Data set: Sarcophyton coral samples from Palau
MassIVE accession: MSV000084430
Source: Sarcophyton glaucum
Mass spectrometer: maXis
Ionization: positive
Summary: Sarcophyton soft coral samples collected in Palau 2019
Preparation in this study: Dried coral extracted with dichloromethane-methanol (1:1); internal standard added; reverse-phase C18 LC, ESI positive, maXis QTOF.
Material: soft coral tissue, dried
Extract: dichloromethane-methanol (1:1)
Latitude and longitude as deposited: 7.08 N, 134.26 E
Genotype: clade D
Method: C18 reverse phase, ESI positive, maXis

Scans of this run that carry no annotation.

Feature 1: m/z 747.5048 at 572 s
184.054 924
185.057 67
428.368 36
491.258 61
497.305 149
498.309 45
744.591 52
745.595 35
747.505 999

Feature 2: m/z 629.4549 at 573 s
105.042 62
107.059 187
119.059 50
121.075 53
133.078 59
145.080 63
147.095 76
159.095 93
161.111 47
173.112 71
267.196 54
325.204 999
326.206 213
327.218 180
341.199 337
342.202 75
371.213 65
373.218 44
626.434 108
626.531 268
627.444 561
629.455 677

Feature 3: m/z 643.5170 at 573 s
262.239 772
263.242 139
264.255 361
280.252 346
337.168 211
339.181 124
341.200 107
353.199 90
354.204 101
355.178 150
385.228 80
500.480 999
501.483 365
502.495 542
503.499 156
518.491 949
519.494 364
520.507 585
521.510 147
581.448 69
640.446 354
641.447 438

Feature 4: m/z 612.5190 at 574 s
84.999 176
121.077 40
144.078 62
177.143 51
195.154 88
257.236 51
297.194 265
299.151 43
310.217 45
323.187 60
325.205 60
353.199 58
354.207 45
355.180 110
357.193 64
359.214 58
502.310 159
595.433 66
609.444 663
609.681 46
610.449 355
612.519 999

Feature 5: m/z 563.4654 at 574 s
93.042 70
95.057 52
107.060 44
109.074 47
121.076 55
135.093 161
145.079 66
147.095 47
149.111 133
159.095 74
173.113 53
215.163 207
233.175 199
234.177 38
239.222 55
257.231 45
282.267 42
307.216 220
308.219 48
313.263 999
314.267 223
561.433 46

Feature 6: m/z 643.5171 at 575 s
256.249 86
262.239 563
263.242 126
264.256 508
265.258 72
280.251 442
339.183 264
341.199 89
356.185 79
385.224 76
500.479 852
501.483 396
502.493 690
503.497 138
518.491 999
519.494 308
520.505 788
521.508 164
580.439 143
609.413 68
640.457 153
641.440 284

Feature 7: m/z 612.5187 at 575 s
84.999 111
145.080 50
177.144 94
195.155 87
225.148 54
297.193 191
298.194 53
323.188 50
325.202 54
341.200 71
353.199 92
353.262 63
355.179 125
355.213 64
357.195 78
489.350 50
609.446 999
609.505 249
609.675 76
610.451 635
610.502 195
612.518 941

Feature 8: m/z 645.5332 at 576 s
95.057 81
126.008 61
256.249 71
262.239 651
263.242 105
264.255 795
265.258 193
280.251 475
281.255 98
339.183 223
340.187 83
500.480 759
501.482 289
502.495 915
503.498 338
518.490 811
519.492 282
520.506 999
521.510 374
627.520 63
642.475 62
643.446 330

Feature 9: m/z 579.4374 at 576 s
105.043 62
107.059 195
121.076 71
133.077 59
145.079 59
147.095 60
157.080 36
159.094 91
173.112 92
197.113 49
211.132 71
212.136 38
227.164 46
267.195 122
268.203 41
293.195 130
325.203 999
326.206 296
327.210 44
576.422 38
577.421 292
579.436 824

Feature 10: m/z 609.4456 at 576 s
84.999 24
95.057 9
133.077 13
135.092 11
145.080 10
148.064 10
195.156 10
274.169 10
292.180 10
297.195 18
339.182 42
340.187 14
351.182 13
353.200 60
353.253 9
354.203 19
355.182 19
355.215 15
606.436 12
606.465 11
607.431 72
609.448 999

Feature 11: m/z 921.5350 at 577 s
305.968 91
565.199 48
583.207 46
593.193 61
594.198 33
625.222 999
626.224 415
627.222 413
628.223 110
629.222 36
642.226 102
643.233 408
644.234 188
645.231 204
646.233 41
903.523 100
904.536 95
905.533 64
918.539 72
919.546 53
921.538 118

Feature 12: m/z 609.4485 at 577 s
84.999 32
95.059 8
135.093 9
145.078 8
148.063 14
154.067 8
195.157 8
297.194 25
322.182 10
323.183 8
339.184 21
341.197 9
351.183 14
353.166 13
353.198 58
354.200 15
355.179 25
355.215 10
357.195 17
606.453 10
607.429 42
609.448 999

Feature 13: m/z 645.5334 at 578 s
121.075 38
135.093 51
256.250 45
262.239 361
263.242 66
264.255 695
265.259 146
280.251 341
281.253 70
500.479 448
501.483 174
502.494 887
503.499 326
504.504 62
518.490 535
519.493 162
520.505 999
521.508 307
522.513 62
627.523 37
642.465 77
643.436 340

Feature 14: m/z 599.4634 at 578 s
107.060 16
135.092 11
147.093 12
157.080 14
159.095 12
169.081 11
171.095 12
267.199 14
285.207 11
312.185 10
323.184 11
341.200 77
342.203 26
343.216 50
344.215 11
345.232 14
579.437 15
581.454 30
582.474 11
596.436 94
597.446 339
599.463 999

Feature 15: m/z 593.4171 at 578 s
95.059 19
121.075 30
147.094 36
167.050 37
169.080 24
175.091 23
177.072 21
183.096 18
205.106 19
225.145 27
243.161 22
337.169 157
338.170 33
339.184 561
340.187 113
341.198 89
343.218 27
355.179 42
590.453 31
590.545 21
591.403 107
593.416 999

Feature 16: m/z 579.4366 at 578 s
107.058 155
109.073 36
133.077 58
145.077 48
147.096 40
149.110 31
157.078 31
159.094 61
173.112 42
183.095 35
199.130 43
227.163 36
267.198 57
293.196 124
295.206 32
323.187 118
325.203 729
326.206 140
576.427 72
577.422 332
577.501 31
579.436 999

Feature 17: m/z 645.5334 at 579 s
121.076 47
135.093 47
262.239 216
263.242 55
264.255 808
265.257 142
280.251 390
281.256 70
356.187 47
500.480 360
501.482 140
502.495 900
503.498 326
504.501 60
518.489 351
519.494 134
520.506 999
521.511 369
522.514 57
627.519 51
642.466 76
643.444 87

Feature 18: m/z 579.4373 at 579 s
93.042 38
107.059 97
108.062 50
121.077 52
133.077 52
135.094 51
145.077 52
147.096 43
159.095 49
173.114 57
185.112 38
267.197 50
285.209 41
293.200 99
323.191 145
324.189 39
325.202 844
326.207 175
327.216 59
576.424 77
577.421 397
579.436 999

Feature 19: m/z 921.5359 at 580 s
305.969 77
565.202 37
583.210 47
593.194 51
625.221 999
626.223 368
627.220 339
628.224 113
642.224 89
643.231 381
644.234 169
645.232 132
646.233 32
903.519 93
904.522 94
905.520 62
918.542 33
919.538 40
919.576 44
921.531 99

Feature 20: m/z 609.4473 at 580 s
84.999 49
111.054 28
147.094 26
163.054 31
171.097 30
175.093 35
177.145 29
199.128 26
253.184 28
297.193 78
309.209 30
321.174 33
323.185 44
325.205 25
353.162 27
353.198 38
355.179 552
356.183 67
357.190 29
606.471 48
607.426 200
609.448 999

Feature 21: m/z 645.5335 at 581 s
256.250 53
262.239 237
263.244 51
264.255 885
265.259 167
280.250 405
281.255 73
356.186 297
357.191 55
500.480 283
501.484 96
502.495 982
503.497 415
504.502 58
518.490 264
519.494 86
520.506 999
521.509 393
522.515 76
627.525 55
642.470 49
643.474 73

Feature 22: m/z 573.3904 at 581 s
107.059 5
119.059 9
121.076 6
147.094 6
157.079 6
159.096 6
295.176 8
315.182 7
321.170 9
515.371 8
571.433 19
573.390 999

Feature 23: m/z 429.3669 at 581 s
95.057 36
137.073 41
145.078 31
149.073 117
163.091 170
165.070 999
166.074 100
173.114 34
175.092 41
177.071 223
177.106 31
178.075 42
187.096 32
191.088 170
192.092 35
201.110 32
205.104 218
215.126 33
219.121 93
233.138 45
247.153 41
429.367 176

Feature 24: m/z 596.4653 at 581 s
119.060 65
121.075 40
133.078 52
145.078 46
147.095 93
159.095 52
163.055 158
173.112 50
177.071 147
197.115 47
253.179 91
281.178 91
299.189 112
325.205 65
337.168 196
338.171 50
339.182 128
341.199 181
343.212 83
579.435 45
593.418 999
594.421 608

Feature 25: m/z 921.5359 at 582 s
305.969 53
565.200 47
573.386 49
583.212 53
593.191 79
625.222 999
626.223 413
627.221 367
628.228 101
629.225 30
642.222 73
643.230 387
644.232 189
645.230 138
646.230 50
903.523 106
904.527 77
905.528 55
918.540 40
919.560 39
921.532 129

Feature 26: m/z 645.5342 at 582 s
121.075 51
135.093 52
193.102 47
262.239 123
264.255 731
265.258 168
280.251 336
281.255 64
356.188 259
357.191 58
500.481 198
501.483 80
502.496 959
503.499 381
518.491 235
519.495 62
520.506 999
521.509 369
522.513 72
627.524 48
642.471 45
643.482 96

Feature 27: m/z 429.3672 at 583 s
137.072 92
145.079 61
149.074 131
163.090 166
165.070 999
166.073 182
167.050 80
175.095 73
177.071 145
187.130 43
191.089 110
203.126 67
205.106 147
206.107 52
219.121 140
233.139 62
247.154 43
275.189 45
367.184 133
427.203 206
427.297 136
429.366 143

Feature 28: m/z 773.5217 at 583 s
184.054 999
185.059 89
223.047 33
299.050 41
355.063 83
356.063 38
359.016 41
371.092 42
429.085 54
497.306 164
517.273 85
672.448 38
770.539 38
770.601 63
771.538 58
771.602 93
773.522 927

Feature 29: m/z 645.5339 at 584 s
95.057 45
97.074 37
135.092 51
256.250 39
262.240 150
264.255 751
265.257 169
280.251 345
281.254 78
500.481 165
501.484 71
502.495 944
503.498 368
504.504 59
518.491 185
519.495 51
520.506 999
521.510 361
522.513 60
627.521 52
642.474 49
643.487 97

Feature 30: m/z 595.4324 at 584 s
147.095 6
283.156 9
325.202 5
337.167 17
339.184 54
340.189 15
341.198 26
343.182 5
343.213 8
551.409 25
552.413 6
565.419 7
577.421 5
579.435 9
580.445 6
592.677 9
593.418 61
595.432 999

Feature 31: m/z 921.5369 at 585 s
305.971 58
565.198 33
583.212 63
593.194 65
613.192 37
625.223 999
626.224 401
627.220 395
628.221 118
642.222 95
643.236 415
644.233 162
645.231 181
646.231 94
903.528 112
904.527 75
905.524 51
918.536 32
919.545 36
921.535 136

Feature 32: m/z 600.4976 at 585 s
107.057 31
147.093 44
283.193 36
289.166 47
301.203 37
311.190 41
341.199 146
342.203 43
343.179 128
343.214 120
344.217 45
499.374 34
551.405 160
552.408 60
565.422 35
579.441 46
580.440 43
597.444 999
598.448 432

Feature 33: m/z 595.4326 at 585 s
107.059 5
311.190 8
317.198 6
323.190 8
325.205 7
337.167 34
338.174 7
339.184 94
340.185 21
341.198 26
343.178 10
343.214 12
551.401 21
551.439 9
565.426 5
577.418 7
579.435 8
592.677 8
593.417 87
595.432 999

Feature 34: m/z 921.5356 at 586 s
565.198 49
583.212 39
585.205 35
593.197 57
625.222 999
626.225 373
627.222 351
628.224 105
642.225 86
643.232 460
644.236 183
645.232 140
646.233 60
903.524 152
904.526 86
905.525 69
906.531 32
921.532 150

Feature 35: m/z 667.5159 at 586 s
85.000 61
107.059 51
121.075 91
129.979 107
145.078 51
147.991 885
149.111 50
173.112 51
285.211 59
339.182 165
540.474 66
542.490 559
543.495 176
558.485 163
560.498 747
561.501 249
579.438 62
597.445 117
598.448 62
664.483 90
665.498 210
667.517 999

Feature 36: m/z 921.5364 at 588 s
565.200 32
583.210 56
593.195 63
625.221 999
626.225 370
627.222 308
628.223 124
642.224 72
643.234 422
644.236 188
645.232 155
646.232 73
903.525 117
904.523 69
905.527 71
921.533 122

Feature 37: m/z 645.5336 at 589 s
95.057 57
121.075 56
135.093 44
256.249 56
262.239 99
264.255 890
265.258 157
280.251 339
281.254 60
387.243 56
500.480 119
501.486 55
502.495 999
503.498 432
504.500 65
518.488 104
519.491 69
520.505 989
521.508 367
522.509 80
642.486 82
643.489 237

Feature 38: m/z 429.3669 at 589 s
137.071 65
139.052 36
149.073 107
151.054 69
163.091 179
164.095 35
165.070 999
166.074 87
167.050 67
175.092 73
177.071 179
179.088 36
187.094 39
191.088 157
201.109 56
205.104 167
219.122 111
233.138 46
247.155 37
367.180 46
427.203 37
429.366 124

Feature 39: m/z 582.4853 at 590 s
107.058 100
133.077 49
135.093 67
145.080 47
147.093 60
157.079 50
159.095 67
161.112 56
197.118 48
267.198 100
285.207 54
293.201 73
323.188 178
325.202 294
326.206 73
327.183 137
327.217 51
329.200 85
403.348 50
579.436 999
580.439 696
580.636 87

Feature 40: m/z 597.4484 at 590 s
133.078 9
283.156 15
289.163 14
323.189 11
325.203 31
339.185 44
340.189 9
341.199 163
342.201 38
343.216 28
429.326 17
473.389 27
474.394 9
497.394 14
553.455 23
579.439 48
580.445 42
581.453 11
594.421 34
594.546 10
595.432 266
597.448 999

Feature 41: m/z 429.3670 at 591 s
135.057 31
137.071 47
139.052 34
149.073 90
159.097 35
163.091 166
165.070 999
166.073 100
167.049 48
173.111 36
175.091 56
177.071 186
177.109 37
187.093 33
191.088 158
201.109 54
205.104 152
219.121 87
233.137 41
429.368 137

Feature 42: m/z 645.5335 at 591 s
97.073 33
121.076 49
126.008 49
256.250 34
262.239 76
264.255 808
265.257 158
280.251 292
281.254 66
500.480 101
501.480 42
502.495 999
503.499 411
504.503 65
518.491 112
519.494 38
520.507 983
521.509 386
522.513 72
627.521 49
642.472 51
643.485 86

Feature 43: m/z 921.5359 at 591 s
565.201 38
583.205 46
593.192 55
625.221 999
626.225 361
627.221 323
628.223 115
642.225 103
643.232 408
644.232 164
645.233 154
646.237 48
903.523 126
904.527 90
905.528 38
919.566 37
921.535 113

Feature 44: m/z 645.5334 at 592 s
121.076 50
135.094 39
256.249 46
262.240 88
264.255 795
265.258 163
280.251 334
281.255 67
500.481 124
501.480 37
502.495 925
503.500 358
504.503 52
518.491 122
519.493 45
520.506 999
521.510 391
522.514 79
627.522 51
628.528 36
642.474 42
643.479 88

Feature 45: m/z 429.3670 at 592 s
137.074 55
149.074 122
163.091 142
165.070 999
166.074 102
175.093 58
177.071 150
177.107 33
178.075 31
191.088 180
201.112 34
205.104 142
219.122 71
233.138 56
303.222 34
427.200 35
429.366 169

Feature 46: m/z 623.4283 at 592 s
84.999 65
289.932 66
331.945 138
339.182 63
351.950 70
353.947 50
393.964 186
395.959 56
413.970 132
415.966 149
455.983 243
457.979 70
475.991 200
477.985 418
540.004 999
541.007 138
558.014 323
621.448 121
623.428 974

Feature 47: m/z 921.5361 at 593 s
565.202 36
583.212 56
593.193 49
625.221 999
626.225 396
627.219 378
628.223 108
642.224 100
643.232 395
644.234 163
645.229 184
646.235 47
903.523 100
904.527 60
905.525 42
921.538 129

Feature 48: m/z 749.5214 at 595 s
107.060 14
184.054 331
185.058 23
186.059 12
313.263 13
325.204 133
326.208 36
361.263 22
475.320 15
493.273 48
494.275 16
497.305 150
498.307 40
581.451 134
582.458 64
688.512 12
746.598 50
747.561 26
747.606 32
749.520 999

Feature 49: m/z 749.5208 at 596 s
184.054 91
185.057 6
239.221 8
313.263 14
325.204 5
361.265 6
475.325 5
493.273 55
494.280 15
497.305 164
498.307 41
499.313 9
746.591 14
747.556 7
747.602 7
749.521 999

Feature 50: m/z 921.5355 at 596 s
583.205 47
593.196 61
625.222 999
626.225 380
627.220 353
628.222 101
642.227 75
643.232 385
644.234 167
645.231 140
646.238 39
749.521 58
750.522 84
903.526 112
904.534 56
905.526 56
921.536 115

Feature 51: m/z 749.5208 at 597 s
184.054 48
239.222 10
243.070 5
313.263 18
314.266 5
475.320 8
493.273 76
494.277 18
497.305 160
498.307 47
499.311 8
746.597 7
749.520 999

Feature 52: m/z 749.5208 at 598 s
91.011 6
184.054 111
185.057 16
239.222 13
309.229 7
313.263 26
314.265 9
361.266 9
383.361 6
475.322 7
493.274 80
494.278 23
495.280 7
497.306 176
498.309 51
499.311 7
581.448 7
746.590 16
747.552 10
747.605 10
749.521 999

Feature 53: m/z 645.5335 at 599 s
135.094 41
256.248 52
262.238 69
264.255 802
265.257 152
280.251 322
281.254 59
339.182 65
500.479 93
502.494 880
503.499 407
504.505 56
518.491 137
519.491 53
520.506 999
521.509 336
522.514 75
535.322 62
582.457 96
627.524 42
642.477 543
643.483 294

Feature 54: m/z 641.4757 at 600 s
135.094 11
262.241 16
264.255 72
280.251 25
323.187 12
325.205 10
383.211 30
385.228 29
500.481 26
502.496 96
503.497 15
518.489 19
520.505 102
521.511 12
579.437 20
581.452 113
582.456 52
583.464 12
638.533 24
639.459 115
639.536 16
641.475 999

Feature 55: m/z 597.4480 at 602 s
308.199 52
310.215 53
323.190 30
339.183 46
341.199 169
342.204 50
343.213 42
579.436 66
595.433 999
597.446 581

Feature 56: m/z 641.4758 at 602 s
112.049 29
262.240 34
264.254 180
280.250 87
325.202 44
383.214 86
385.227 144
386.227 31
387.244 31
500.475 40
502.494 308
518.497 49
520.505 245
521.511 33
579.434 38
581.453 108
582.458 32
583.468 30
638.539 105
639.460 389
639.535 55
641.475 999

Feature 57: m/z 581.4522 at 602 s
107.059 37
133.077 30
145.080 50
147.094 43
159.095 41
161.111 25
171.097 33
173.112 27
187.128 26
199.129 31
211.130 48
225.148 43
267.197 121
284.224 41
285.210 42
323.189 118
325.203 336
326.206 73
327.218 39
578.430 40
579.437 359
581.451 999

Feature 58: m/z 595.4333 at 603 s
309.205 6
310.214 5
339.182 12
341.199 18
592.405 19
593.420 14
595.433 999

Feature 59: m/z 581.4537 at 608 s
79.024 32
93.041 31
107.059 170
119.060 41
121.076 34
133.078 54
135.093 30
145.079 41
147.094 48
159.095 64
173.113 43
211.130 35
267.197 72
325.204 999
326.207 229
327.213 31
578.447 211
579.440 245
581.452 566

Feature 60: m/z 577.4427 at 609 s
95.058 19
107.058 75
119.060 22
121.075 22
133.078 38
145.078 24
147.095 32
157.080 15
159.095 26
165.070 23
171.096 17
227.163 16
237.132 17
267.198 27
295.176 108
296.180 22
323.188 31
325.204 474
326.208 30
535.395 20
575.405 107
577.442 999
